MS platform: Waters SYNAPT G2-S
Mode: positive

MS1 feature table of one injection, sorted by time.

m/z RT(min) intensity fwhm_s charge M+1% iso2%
509.383 13.48 4.5e2 25 - - -
783.617 13.48 4.4e2 27 - - -
818.362 13.48 3.7e2 18 - - -
79.000 13.48 3.6e2 18 - - -
968.732 13.52 5.1e2 19 - - -
1021.675 13.52 5.0e2 31 - - -
761.537 13.52 4.9e2 31 - - -
445.388 13.52 4.7e2 31 - - -
869.608 13.52 4.3e2 11 - - -
948.714 13.52 3.4e2 18 - - -
619.623 13.55 5.2e2 50 - - -
955.696 13.55 4.8e2 16 - - -
205.146 13.55 4.7e2 16 - - -
898.691 13.55 4.3e2 23 - - -
669.545 13.59 5.1e2 21 - - -
154.135 13.59 4.9e2 31 - - -
147.068 13.59 3.6e2 16 - - -
854.592 13.64 4.6e2 18 - - -
113.108 13.64 4.5e2 48 - - -
860.612 13.64 4.4e2 18 - - -
795.616 13.68 5.2e2 18 - - -
776.562 13.68 5.0e2 18 - - -
1005.702 13.68 4.8e2 21 - - -
561.415 13.68 4.3e2 18 - - -
421.297 13.68 3.7e2 19 - - -
327.081 13.71 4.7e2 20 - - -
178.135 13.71 4.4e2 23 - - -
193.146 13.74 5.2e2 39 - - -
845.600 13.74 5.1e2 12 - - -
823.319 13.78 4.9e2 39 - - -
285.095 13.78 4.8e2 11 - - -
761.594 13.78 4.6e2 9 - - -
859.591 13.78 4.3e2 11 - - -
229.122 13.78 4.2e2 27 - - -
221.151 13.78 4.2e2 34 - - -
708.586 13.83 5.1e2 27 - - -
984.709 13.87 4.5e2 29 - - -
227.202 13.90 4.5e2 35 - - -
547.473 13.93 5.2e2 37 - - -
441.322 13.97 5.3e2 14 - - -
711.597 13.97 5.1e2 20 - - -
173.083 13.97 4.9e2 54 - - -
535.401 13.97 4.9e2 27 - - -
875.604 14.00 5.3e2 18 - - -
625.307 14.00 4.8e2 44 - - -
999.701 14.00 4.4e2 14 - - -
929.693 14.06 5.2e2 32 - - -
724.603 14.06 4.8e2 21 - - -
181.109 14.09 5.1e2 35 - - -
744.533 14.13 5.3e2 16 - - -
768.629 14.13 5.0e2 14 - - -
935.738 14.13 4.7e2 23 - - -
805.597 14.13 3.9e2 21 - - -
787.536 14.19 4.3e2 27 - - -
